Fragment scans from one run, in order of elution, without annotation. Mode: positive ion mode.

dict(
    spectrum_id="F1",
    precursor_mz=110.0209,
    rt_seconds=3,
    MZ=[55.9344, 57.9339, 70.9406, 72.9368, 73.9464, 77.9982, 78.9997, 81.9364, 86.0051, 87.0034, 88.0036, 88.9523, 90.9472, 94.0129, 95.0103, 96.0087, 97.0093, 97.9526, 98.0039, 99.0121, 99.9470, 100.9441, 105.0136, 106.0151, 107.0113, 110.0198],
    intensity=[26, 6, 3, 19, 2, 12, 3, 10, 7, 100, 3, 4, 23, 3, 7, 77, 20, 3, 3, 4, 63, 4, 4, 6, 2, 16]
)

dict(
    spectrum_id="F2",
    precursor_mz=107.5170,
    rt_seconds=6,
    MZ=[51.9399, 53.9379, 55.9338, 62.9883, 67.9348, 70.9400, 71.9285, 72.9367, 77.9966, 86.0049, 87.0038, 88.9528, 90.9461, 92.0037, 95.0106, 96.0087, 97.9327, 97.9525, 98.9476, 99.9480, 100.9449, 102.0155, 103.0173, 105.0133],
    intensity=[4, 9, 36, 7, 3, 10, 10, 8, 9, 11, 100, 6, 42, 5, 7, 56, 3, 19, 5, 57, 4, 5, 4, 4]
)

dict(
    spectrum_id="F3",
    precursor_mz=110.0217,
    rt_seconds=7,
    MZ=[53.9384, 55.9342, 57.9360, 72.9367, 75.9989, 77.9986, 81.9371, 84.0007, 86.0072, 87.0035, 90.9471, 95.0117, 96.0089, 97.0089, 97.9521, 98.0040, 99.0125, 99.9477, 100.9453, 105.0144, 106.0136, 106.9638, 107.0119, 110.0195],
    intensity=[3, 37, 5, 16, 3, 11, 15, 3, 6, 100, 34, 8, 73, 14, 3, 2, 9, 74, 9, 8, 6, 2, 3, 13]
)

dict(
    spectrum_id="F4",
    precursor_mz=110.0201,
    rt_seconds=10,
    MZ=[53.9391, 55.9342, 59.9291, 72.9364, 77.9988, 81.9366, 82.9952, 86.0053, 87.0033, 88.0045, 90.9475, 94.0128, 95.0114, 96.0088, 97.0097, 97.9533, 99.0121, 99.9475, 100.9441, 105.0152, 106.9620, 110.0207],
    intensity=[3, 33, 4, 18, 5, 6, 3, 5, 100, 4, 32, 4, 5, 72, 4, 3, 4, 59, 6, 7, 4, 11]
)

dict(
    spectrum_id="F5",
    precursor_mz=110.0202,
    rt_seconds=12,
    MZ=[55.9342, 59.9292, 70.9419, 72.9363, 77.9975, 81.9385, 86.0053, 87.0035, 88.0042, 88.9514, 90.9467, 95.0109, 96.0087, 97.0080, 97.9511, 99.9476, 100.9459, 104.0169, 105.0128, 106.0148, 106.9621, 110.0194],
    intensity=[25, 4, 2, 18, 9, 6, 4, 100, 5, 4, 33, 6, 64, 12, 4, 56, 3, 2, 4, 6, 5, 7]
)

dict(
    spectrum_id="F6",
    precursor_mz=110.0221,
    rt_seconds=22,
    MZ=[53.9395, 55.9340, 57.9344, 72.9363, 76.9986, 77.9981, 81.9374, 82.9969, 85.0043, 86.0058, 87.0035, 88.0038, 90.9470, 95.0104, 96.0091, 97.0083, 97.9524, 98.9398, 99.9474, 100.9458, 101.9428, 105.0140, 106.0138, 107.9487, 110.0194],
    intensity=[5, 35, 5, 19, 3, 9, 7, 3, 4, 11, 100, 3, 29, 7, 96, 9, 5, 3, 86, 3, 4, 9, 9, 3, 15]
)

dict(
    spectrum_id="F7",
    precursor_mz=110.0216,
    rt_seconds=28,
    MZ=[47.9526, 55.9341, 57.9347, 67.9340, 72.9368, 77.0010, 77.9977, 81.9374, 86.0052, 87.0035, 88.0039, 89.0006, 90.9472, 94.0086, 95.0095, 96.0087, 97.0064, 97.9514, 98.0101, 99.0126, 99.9479, 100.9454, 102.9549, 103.0174, 105.0152, 106.0145, 107.0138, 107.9518, 110.0187],
    intensity=[2, 43, 7, 2, 21, 3, 14, 13, 5, 100, 3, 4, 31, 4, 5, 71, 2, 5, 7, 6, 74, 6, 2, 2, 9, 5, 2, 2, 11]
)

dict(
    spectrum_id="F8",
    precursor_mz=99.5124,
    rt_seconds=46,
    MZ=[55.9336, 56.9431, 57.9359, 59.9303, 71.9272, 72.9370, 72.9932, 77.9974, 81.9355, 85.0057, 86.0057, 87.0033, 88.0058, 88.0215, 88.9511, 90.9475, 93.0103, 95.9499, 96.0075, 97.0075],
    intensity=[87, 18, 27, 8, 8, 72, 14, 11, 16, 12, 10, 95, 29, 11, 10, 67, 15, 12, 100, 18]
)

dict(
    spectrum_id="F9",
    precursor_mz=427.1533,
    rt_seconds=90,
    MZ=[70.0646, 98.0595, 107.0486, 108.0513, 113.0720, 119.0488, 121.0274, 136.0748, 137.0785, 147.0438, 155.0797, 162.9841, 167.0326, 180.9955, 210.9684, 232.0680, 261.1231, 262.1257, 302.1471, 315.0572, 326.9951, 345.0031, 346.0096, 351.0154, 368.0179],
    intensity=[8, 11, 14, 2, 2, 5, 13, 41, 8, 2, 7, 3, 2, 2, 2, 2, 100, 16, 2, 2, 2, 14, 3, 3, 2]
)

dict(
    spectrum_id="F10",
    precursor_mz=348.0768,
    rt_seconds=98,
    MZ=[91.0519, 103.0564, 115.0948, 120.0792, 122.0303, 137.0222, 139.0378, 139.9881, 145.0484, 152.9421, 159.1171, 164.0318, 165.0180, 167.0318, 178.0794, 180.0306, 181.0582, 182.0446, 183.0491, 194.0470, 197.1285, 205.0168, 218.9690, 218.9901, 223.0741, 243.1070, 268.0508, 270.9683, 299.0910, 300.0858, 311.0844, 314.0633, 328.0830],
    intensity=[3, 3, 3, 2, 2, 4, 13, 2, 2, 3, 2, 4, 7, 7, 2, 2, 3, 100, 18, 7, 5, 2, 2, 3, 2, 2, 2, 2, 2, 4, 3, 2, 2]
)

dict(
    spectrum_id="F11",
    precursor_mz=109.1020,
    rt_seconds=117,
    MZ=[51.0231, 55.9341, 57.9342, 67.9347, 72.9363, 73.9365, 75.9857, 77.0382, 77.9985, 79.0537, 81.9358, 84.0027, 85.0041, 86.0064, 87.0038, 87.9474, 88.0039, 88.9525, 90.9470, 92.9508, 94.0118, 95.0102, 96.0087, 97.0081, 97.9519, 98.0056, 98.9445, 99.9478, 106.0127, 107.0187],
    intensity=[4, 31, 3, 5, 18, 3, 3, 3, 17, 4, 13, 8, 3, 6, 100, 6, 7, 3, 40, 3, 3, 7, 84, 7, 4, 4, 3, 77, 7, 3]
)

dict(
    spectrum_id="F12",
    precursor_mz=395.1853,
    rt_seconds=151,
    MZ=[69.0703, 139.0358, 139.0887, 151.0414, 154.0707, 157.0637, 164.0319, 165.0188, 166.0162, 167.0297, 180.0308, 181.0449, 182.0431, 182.0867, 183.0502, 194.0438, 195.0489, 205.0510, 208.0592, 211.1433, 219.0747, 236.0909, 237.0939, 250.1062, 251.1117, 264.0844, 267.0820, 278.1017, 279.1048, 280.1068, 285.0905, 301.0833, 310.0610, 311.0699, 329.0764, 348.0644],
    intensity=[5, 4, 3, 2, 3, 4, 6, 19, 3, 3, 4, 2, 40, 4, 4, 24, 4, 3, 6, 7, 3, 64, 13, 100, 14, 9, 4, 19, 7, 3, 3, 3, 3, 3, 7, 3]
)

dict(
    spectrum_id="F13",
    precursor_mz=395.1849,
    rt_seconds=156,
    MZ=[55.0539, 69.0709, 137.0230, 139.0389, 140.0398, 165.0164, 166.0223, 167.0368, 177.0520, 180.0323, 182.0441, 183.0486, 184.0479, 193.0818, 194.0446, 195.0488, 208.0612, 211.1435, 218.0786, 221.0879, 223.0678, 229.0297, 236.0912, 237.0948, 250.1070, 251.1118, 252.1109, 264.0878, 265.0887, 266.0702, 272.0067, 278.0996, 281.0559, 318.0918, 330.0753, 371.0787],
    intensity=[3, 5, 4, 6, 3, 29, 3, 3, 3, 4, 67, 2, 2, 4, 43, 4, 6, 4, 3, 3, 2, 3, 92, 11, 100, 11, 3, 26, 3, 2, 2, 14, 3, 2, 2, 2]
)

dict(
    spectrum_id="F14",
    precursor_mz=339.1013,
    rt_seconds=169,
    MZ=[91.0525, 96.0801, 109.0271, 115.0611, 117.0669, 134.0952, 137.0979, 139.0365, 146.1149, 151.0376, 154.1159, 160.0732, 165.0167, 175.0857, 182.0483, 192.0339, 194.0444, 195.0448, 211.1426, 222.0410, 223.1309, 233.9494, 236.9771, 255.0295, 257.1315, 258.0900, 261.0368, 276.0497, 281.0628, 286.0967, 290.0284, 302.1021, 307.0431, 310.9480, 319.1458, 320.1703],
    intensity=[5, 5, 9, 6, 5, 9, 8, 5, 8, 9, 5, 5, 34, 5, 5, 6, 100, 28, 6, 10, 5, 5, 6, 8, 5, 5, 9, 7, 5, 5, 5, 5, 5, 6, 7, 5]
)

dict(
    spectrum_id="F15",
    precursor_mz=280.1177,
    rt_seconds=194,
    MZ=[67.0539, 81.0712, 83.0866, 94.0641, 95.0484, 105.0449, 121.0275, 122.0284, 123.0433, 149.0237, 150.0289, 150.9187, 151.0401, 163.0418, 166.0468, 171.0358, 173.0500, 178.0489, 179.0556, 187.1295, 192.0646, 193.0647, 204.1106, 207.0736, 207.1058, 209.0993, 209.1566, 216.9776, 226.0828, 229.9585, 234.1112, 235.1142, 236.9870, 239.9427, 257.9993, 261.1846],
    intensity=[4, 4, 4, 3, 7, 5, 14, 8, 7, 19, 5, 4, 21, 4, 9, 6, 9, 46, 4, 4, 31, 7, 4, 5, 4, 5, 4, 4, 4, 5, 100, 11, 4, 4, 6, 4]
)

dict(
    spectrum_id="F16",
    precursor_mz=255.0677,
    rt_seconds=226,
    MZ=[81.0349, 91.0571, 95.0509, 95.0870, 96.0800, 97.0634, 105.0328, 112.9697, 122.0617, 122.1037, 129.0692, 133.0276, 137.0215, 146.0300, 152.0632, 155.0483, 163.0518, 169.0623, 172.9821, 174.0079, 181.0640, 182.0683, 189.0923, 195.1205, 197.0540, 197.1273, 199.0786, 206.1130, 217.1570, 219.0372, 227.0627, 228.0562, 228.0751, 237.0889, 242.8752, 255.0656],
    intensity=[6, 8, 7, 10, 6, 6, 10, 6, 7, 9, 7, 6, 8, 6, 15, 7, 12, 6, 6, 7, 11, 8, 6, 6, 7, 8, 19, 6, 6, 6, 6, 7, 6, 7, 6, 100]
)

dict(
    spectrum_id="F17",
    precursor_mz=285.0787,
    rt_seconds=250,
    MZ=[56.9745, 69.0703, 85.1020, 97.9687, 105.0489, 107.0857, 114.0916, 116.0602, 118.0730, 119.0542, 119.0819, 124.0160, 124.0744, 133.0641, 133.0986, 135.0440, 138.9487, 152.9996, 157.1021, 159.0830, 169.0851, 173.0612, 174.9492, 182.1058, 189.1229, 191.0504, 197.0587, 202.0641, 205.1911, 211.0892, 240.0679, 241.1556, 242.0511, 243.0620, 244.9921, 269.1160],
    intensity=[35, 37, 36, 38, 47, 36, 100, 35, 37, 40, 37, 44, 36, 37, 40, 41, 36, 43, 35, 40, 39, 40, 37, 42, 42, 39, 36, 36, 40, 64, 37, 62, 41, 52, 37, 40]
)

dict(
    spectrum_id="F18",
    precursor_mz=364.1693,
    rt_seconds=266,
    MZ=[91.0518, 97.9673, 120.0914, 133.0366, 134.0268, 151.0491, 152.0307, 152.0570, 153.0663, 161.0346, 167.1144, 168.9901, 170.0829, 174.9807, 177.0182, 179.0439, 180.0441, 185.1010, 207.0984, 208.9488, 217.0746, 219.0980, 221.0717, 245.0684, 247.0759, 285.1737, 291.0773, 304.0291, 305.1733, 311.1098, 325.1046, 333.0840, 334.2323, 342.2399, 347.1313, 364.1648],
    intensity=[6, 4, 3, 6, 3, 28, 4, 3, 3, 6, 3, 3, 3, 5, 4, 76, 8, 4, 3, 4, 7, 3, 4, 4, 4, 4, 8, 4, 4, 4, 3, 3, 4, 4, 3, 100]
)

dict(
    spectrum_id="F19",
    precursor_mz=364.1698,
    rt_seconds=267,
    MZ=[59.0475, 69.0700, 105.0425, 124.0398, 133.0367, 138.9860, 143.0171, 145.0482, 151.0493, 152.0366, 153.0429, 157.0648, 161.0319, 163.0392, 179.0449, 186.9235, 190.9346, 202.0642, 214.8742, 220.0557, 232.0733, 250.0763, 251.9377, 254.0585, 264.7995, 264.9903, 277.2401, 283.1506, 300.0621, 305.0211, 307.0099, 317.0782, 331.1415, 334.0843, 354.0119, 362.2512],
    intensity=[3, 4, 3, 7, 8, 3, 3, 3, 13, 6, 3, 3, 13, 5, 100, 3, 3, 3, 3, 3, 4, 3, 3, 3, 3, 3, 3, 3, 4, 3, 4, 3, 4, 3, 3, 3]
)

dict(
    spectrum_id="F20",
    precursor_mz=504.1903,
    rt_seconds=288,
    MZ=[81.0675, 109.0995, 121.1005, 124.0764, 137.0604, 137.0922, 151.0363, 163.0367, 164.0411, 165.0533, 166.0455, 173.0639, 177.0575, 181.0475, 182.0447, 183.0486, 189.0525, 189.0902, 194.0447, 220.0602, 233.1104, 267.1005, 269.1165, 278.1243, 287.1280, 288.1316, 305.1375, 306.1441, 307.1442, 318.1292, 323.1503, 324.1484, 332.2782, 336.1443, 486.1750, 488.1788],
    intensity=[3, 3, 2, 2, 3, 5, 6, 63, 4, 4, 3, 2, 3, 7, 29, 4, 6, 2, 2, 3, 3, 2, 3, 3, 29, 7, 100, 8, 4, 3, 3, 2, 2, 11, 5, 2]
)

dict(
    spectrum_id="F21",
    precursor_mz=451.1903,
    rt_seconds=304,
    MZ=[109.0990, 156.0450, 159.1169, 161.0664, 178.0472, 180.0259, 181.0088, 181.1308, 198.0911, 217.0860, 236.0655, 260.1131, 264.0667, 266.0670, 266.1365, 292.0597, 293.0648, 294.0772, 301.0728, 302.1175, 305.0573, 316.0977, 319.0748, 320.0879, 330.1176, 331.0725, 332.0966, 333.0971, 348.1217, 349.1238, 350.1286, 375.1327, 432.2741, 433.1500, 433.1797, 451.1884],
    intensity=[5, 10, 7, 6, 8, 25, 8, 6, 6, 6, 8, 5, 10, 56, 5, 48, 20, 12, 10, 8, 6, 6, 5, 8, 5, 5, 6, 15, 100, 24, 8, 7, 11, 5, 6, 38]
)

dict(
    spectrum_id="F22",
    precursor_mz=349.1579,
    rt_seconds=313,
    MZ=[56.9651, 70.0292, 79.0229, 93.0722, 107.0500, 109.0596, 118.0662, 120.0824, 132.9748, 137.0958, 164.0332, 165.0364, 177.0225, 179.0361, 180.0804, 182.0863, 186.1279, 187.1250, 217.0846, 220.0706, 223.0530, 231.0332, 238.0192, 241.0923, 243.9894, 249.0434, 249.0698, 251.1970, 252.1238, 259.8450, 260.9256, 263.0822, 281.0948, 293.0921, 323.1490, 349.1536],
    intensity=[4, 8, 4, 6, 5, 4, 4, 4, 4, 4, 100, 6, 5, 4, 4, 5, 10, 7, 4, 15, 4, 4, 4, 4, 4, 4, 8, 4, 5, 4, 4, 7, 19, 6, 4, 45]
)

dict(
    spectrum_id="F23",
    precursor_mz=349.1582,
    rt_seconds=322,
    MZ=[67.0417, 68.9964, 69.0702, 70.0288, 79.0198, 118.0642, 125.0933, 128.0620, 130.0638, 136.0389, 145.1019, 153.0487, 157.0833, 163.0256, 164.0329, 165.0357, 166.0405, 171.1169, 173.0717, 182.0760, 186.1261, 191.0769, 204.0814, 214.9762, 222.0882, 223.1454, 228.0636, 248.0727, 273.1478, 281.0888, 292.1542, 293.0895, 306.1003, 330.1651, 332.1195, 349.1534],
    intensity=[3, 3, 5, 3, 4, 5, 5, 3, 5, 9, 3, 4, 5, 3, 100, 15, 6, 3, 3, 3, 9, 3, 4, 3, 4, 3, 3, 5, 6, 18, 3, 9, 3, 3, 5, 59]
)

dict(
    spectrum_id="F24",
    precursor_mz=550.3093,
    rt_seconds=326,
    MZ=[95.0861, 109.1026, 135.1147, 137.1311, 146.0875, 163.0369, 169.0973, 178.0493, 179.0337, 179.0537, 182.0438, 183.0506, 189.0907, 190.0505, 203.0681, 204.0643, 205.0465, 217.0524, 217.0952, 218.0798, 219.0648, 234.1107, 243.0764, 245.0825, 246.1173, 266.1772, 283.0612, 353.2061, 354.2141, 369.2120, 369.2469, 370.2360, 371.2413, 517.2553, 531.2535, 550.3159],
    intensity=[6, 10, 9, 8, 5, 11, 7, 100, 11, 5, 29, 6, 5, 10, 6, 5, 6, 6, 6, 8, 5, 10, 7, 9, 5, 7, 6, 28, 6, 5, 6, 70, 19, 8, 6, 7]
)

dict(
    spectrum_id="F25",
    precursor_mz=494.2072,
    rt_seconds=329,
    MZ=[86.0939, 108.0562, 116.0688, 121.0285, 122.0316, 134.0376, 159.0853, 160.0891, 182.0419, 192.1792, 203.0512, 212.1268, 223.9551, 231.1199, 236.0904, 245.0218, 265.9814, 267.0717, 273.0320, 273.9574, 284.0667, 295.1065, 296.9153, 321.1802, 329.0561, 335.0214, 351.1375, 375.1148, 381.1124, 428.1635, 441.1448, 444.2410, 457.1260, 458.1309, 474.0941, 494.2038],
    intensity=[5, 4, 11, 70, 8, 5, 5, 5, 5, 5, 5, 7, 4, 5, 5, 5, 6, 5, 6, 5, 6, 5, 5, 13, 5, 8, 15, 4, 5, 5, 4, 5, 23, 13, 8, 100]
)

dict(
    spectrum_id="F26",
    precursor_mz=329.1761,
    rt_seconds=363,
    MZ=[67.0549, 69.0721, 80.0580, 82.0709, 95.0841, 97.9892, 105.0700, 107.0859, 108.0895, 119.0859, 123.0782, 135.0421, 141.0692, 143.1078, 145.1017, 152.9644, 157.9868, 160.0821, 166.0478, 167.0712, 168.0922, 175.0750, 177.0625, 185.1311, 200.0951, 214.1621, 223.1030, 258.8735, 259.0877, 266.0740, 267.1742, 269.1888, 273.1429, 275.1927, 285.1335, 329.1750],
    intensity=[19, 19, 20, 22, 26, 19, 18, 35, 22, 43, 20, 24, 36, 20, 26, 20, 22, 19, 21, 20, 32, 18, 25, 18, 19, 20, 22, 20, 22, 18, 39, 36, 18, 21, 18, 100]
)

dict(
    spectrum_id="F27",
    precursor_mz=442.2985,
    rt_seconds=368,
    MZ=[109.0982, 114.9865, 121.1013, 135.1158, 137.0599, 145.0502, 145.1073, 151.0375, 160.0450, 177.0548, 178.0510, 178.0853, 179.0560, 203.0793, 205.0722, 214.0850, 215.0883, 227.0676, 232.0969, 233.0987, 234.1035, 242.1104, 244.0944, 275.1298, 308.1411, 353.2102, 367.1779, 383.1147, 386.2324, 392.1391, 403.1295, 406.0884, 409.2483, 424.2918, 440.2790, 442.2944],
    intensity=[2, 2, 3, 4, 8, 2, 2, 4, 2, 5, 4, 5, 6, 3, 3, 10, 6, 2, 97, 15, 5, 2, 8, 2, 3, 5, 2, 2, 18, 2, 3, 2, 7, 5, 8, 100]
)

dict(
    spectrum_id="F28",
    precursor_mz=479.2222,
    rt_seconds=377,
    MZ=[86.0965, 130.0668, 163.0357, 165.0169, 180.0289, 181.0124, 182.0170, 182.0446, 183.0514, 194.0444, 198.1264, 208.0598, 210.0395, 238.0340, 248.0905, 249.0952, 266.1006, 292.0583, 294.0959, 295.0994, 348.1217, 349.1255, 433.2113, 434.2346, 435.2290, 477.2670, 479.2171],
    intensity=[5, 2, 2, 5, 8, 22, 3, 12, 2, 9, 5, 3, 2, 15, 17, 3, 6, 3, 100, 14, 4, 2, 7, 4, 5, 2, 5]
)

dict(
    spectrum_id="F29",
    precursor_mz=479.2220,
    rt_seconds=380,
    MZ=[86.0961, 165.0173, 176.0329, 180.0281, 181.0123, 182.0155, 182.0443, 183.0480, 194.0437, 198.1280, 206.0467, 210.0389, 238.0339, 239.0379, 248.0916, 249.0942, 266.1006, 294.0964, 295.0997, 296.1018, 433.2112, 434.2357],
    intensity=[5, 8, 4, 8, 19, 2, 20, 2, 12, 3, 3, 3, 21, 2, 23, 5, 9, 100, 15, 3, 5, 3]
)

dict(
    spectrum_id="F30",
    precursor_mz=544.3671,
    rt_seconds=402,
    MZ=[107.0853, 190.0477, 191.0551, 270.1490, 288.1591, 289.1613, 298.1463, 299.1469, 316.1533, 317.1579, 318.1576, 322.1659, 334.1641, 335.1671, 370.1984, 388.2100, 400.2130, 412.2085, 414.2262, 424.1560, 444.2743, 468.2727, 507.2369, 524.3362, 525.3387, 526.3534, 527.3521, 542.3466, 544.3605],
    intensity=[2, 2, 2, 3, 24, 5, 6, 2, 49, 8, 2, 4, 40, 10, 4, 7, 4, 2, 2, 4, 2, 2, 2, 17, 7, 16, 3, 87, 100]
)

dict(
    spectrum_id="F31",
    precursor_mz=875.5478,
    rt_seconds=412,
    MZ=[178.0489, 232.0938, 260.0945, 278.1008, 279.1047, 353.2089, 356.0778, 368.2178, 370.2382, 372.2244, 385.0634, 389.2286, 393.2079, 407.2382, 410.2326, 424.1539, 442.1657, 451.2602, 452.2763, 453.2812, 458.2616, 470.2875, 471.2913, 472.2883, 486.2802, 488.3003, 489.3039, 490.2950, 491.2679, 493.2808, 526.1783, 541.5622, 574.3058, 614.1003, 741.4174, 779.4224],
    intensity=[14, 8, 7, 9, 9, 20, 6, 6, 14, 9, 5, 12, 7, 5, 14, 11, 8, 5, 31, 11, 5, 100, 38, 9, 5, 78, 22, 10, 5, 7, 6, 5, 5, 5, 5, 7]
)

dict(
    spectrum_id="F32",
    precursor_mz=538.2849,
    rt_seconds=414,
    MZ=[95.0848, 137.1315, 151.0385, 152.0428, 161.0612, 163.0389, 164.0443, 167.0317, 178.0497, 234.1104, 246.1105, 316.1534, 355.2260, 356.2311, 370.2369, 371.2436, 373.2373, 374.2435, 520.2683],
    intensity=[3, 3, 100, 7, 2, 24, 3, 2, 23, 5, 3, 2, 15, 3, 27, 6, 9, 3, 2]
)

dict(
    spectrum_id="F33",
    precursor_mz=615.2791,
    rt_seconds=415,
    MZ=[56.9649, 95.0870, 137.1270, 163.0373, 177.0520, 182.0425, 187.0427, 194.0452, 201.0160, 205.0711, 227.1411, 229.0735, 233.0787, 245.0634, 254.9627, 268.0923, 291.1920, 305.2023, 307.2297, 331.0611, 331.1862, 332.1833, 335.2157, 336.2003, 344.0905, 408.1843, 441.1128, 445.6914, 466.1572, 515.6807, 529.7368, 589.1801, 596.2111, 598.2735, 613.3223, 615.2764],
    intensity=[6, 7, 8, 7, 5, 10, 6, 6, 18, 6, 6, 6, 11, 48, 6, 5, 6, 9, 6, 5, 36, 11, 7, 6, 7, 5, 6, 6, 6, 6, 6, 7, 6, 6, 10, 100]
)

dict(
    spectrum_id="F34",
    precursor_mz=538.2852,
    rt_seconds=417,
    MZ=[123.0440, 151.0384, 152.0415, 163.0388, 165.0530, 178.0503, 234.1117, 316.1527, 334.1639, 355.2258, 370.2363, 371.2406, 373.2387, 374.2395, 524.3370],
    intensity=[4, 100, 8, 10, 2, 16, 3, 3, 3, 8, 22, 4, 5, 2, 5]
)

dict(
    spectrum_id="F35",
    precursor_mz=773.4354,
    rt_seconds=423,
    MZ=[81.0680, 109.1002, 111.1168, 121.1019, 135.1160, 137.1330, 149.1316, 177.1636, 178.0485, 179.0325, 189.1632, 191.1784, 193.0497, 205.0488, 216.0633, 217.0487, 218.0787, 219.0650, 233.0805, 244.0961, 245.0808, 259.0969, 261.1110, 273.1102, 353.2102, 354.2131, 368.2207, 369.2054, 370.2086, 370.2353, 371.2199, 372.2244, 386.2310, 387.2167, 388.2430, 409.1975],
    intensity=[4, 5, 3, 5, 5, 9, 3, 5, 15, 18, 3, 3, 5, 4, 5, 4, 6, 16, 9, 7, 32, 16, 4, 6, 40, 9, 25, 100, 34, 21, 15, 4, 12, 8, 4, 6]
)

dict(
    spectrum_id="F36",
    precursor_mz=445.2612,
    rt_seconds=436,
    MZ=[81.0690, 85.0291, 95.0849, 103.0383, 119.0844, 125.0598, 127.1123, 129.0698, 130.0499, 137.1320, 143.0702, 163.0378, 166.0517, 166.0904, 182.0453, 187.0598, 190.0962, 197.0673, 198.1267, 201.0536, 225.1185, 237.0397, 249.1454, 249.1838, 271.1758, 297.0554, 303.1959, 316.1292, 353.2118, 365.6531, 367.1595, 369.1192, 371.2366, 408.2327, 443.1962, 445.2546],
    intensity=[13, 11, 5, 5, 7, 9, 5, 6, 8, 10, 10, 9, 10, 5, 10, 6, 10, 7, 8, 7, 6, 11, 12, 5, 6, 9, 7, 6, 9, 6, 5, 6, 6, 8, 6, 100]
)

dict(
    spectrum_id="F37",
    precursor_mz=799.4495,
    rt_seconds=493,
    MZ=[201.0158, 411.2128, 412.2168, 413.2267, 414.2347],
    intensity=[6, 100, 24, 18, 3]
)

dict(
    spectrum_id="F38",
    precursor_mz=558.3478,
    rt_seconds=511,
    MZ=[81.0688, 95.0841, 105.0676, 107.0855, 109.1001, 121.1037, 135.1161, 136.1210, 137.1315, 163.0354, 178.0496, 179.0540, 190.0476, 191.1782, 203.0709, 214.0802, 218.0811, 219.0869, 220.0976, 234.1146, 242.0828, 246.1147, 260.1308, 300.1587, 313.1737, 316.1887, 368.2229, 369.2221, 373.2314, 386.2322, 387.2344, 388.2392, 538.3560, 539.3548],
    intensity=[3, 4, 3, 3, 2, 2, 10, 2, 2, 3, 99, 7, 4, 5, 2, 2, 3, 3, 3, 9, 2, 4, 3, 3, 3, 3, 20, 3, 2, 100, 25, 6, 2, 3]
)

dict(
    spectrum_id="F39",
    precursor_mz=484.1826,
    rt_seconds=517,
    MZ=[154.9970, 201.0580, 229.0820, 250.9998, 268.9929, 274.9974, 283.0070, 284.0146, 289.0145, 290.0228, 301.0155, 307.0227, 311.0692, 314.0224, 314.9929, 321.0022, 323.0390, 335.0229, 352.0718, 355.0646, 356.0696, 370.0802, 423.1367, 424.1413, 425.1395, 426.1424, 427.1422, 441.1528, 442.1480, 443.1502, 444.1541, 445.1577, 461.1576, 462.1592, 466.1655, 467.1671],
    intensity=[3, 3, 3, 3, 2, 3, 4, 3, 5, 2, 5, 3, 2, 2, 4, 2, 3, 3, 2, 2, 3, 5, 4, 4, 43, 13, 6, 7, 5, 100, 20, 11, 4, 2, 17, 5]
)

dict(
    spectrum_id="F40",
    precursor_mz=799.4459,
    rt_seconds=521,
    MZ=[203.0294, 393.1990, 409.1972, 410.2003, 411.2128, 412.2157, 413.2265, 414.2296, 797.4158],
    intensity=[2, 3, 59, 26, 100, 31, 14, 4, 2]
)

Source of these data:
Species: Stachybotrys
Mass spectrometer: Xevo G2 Q-Tof
Study: Stachybotrys at
Tags: spirolactans
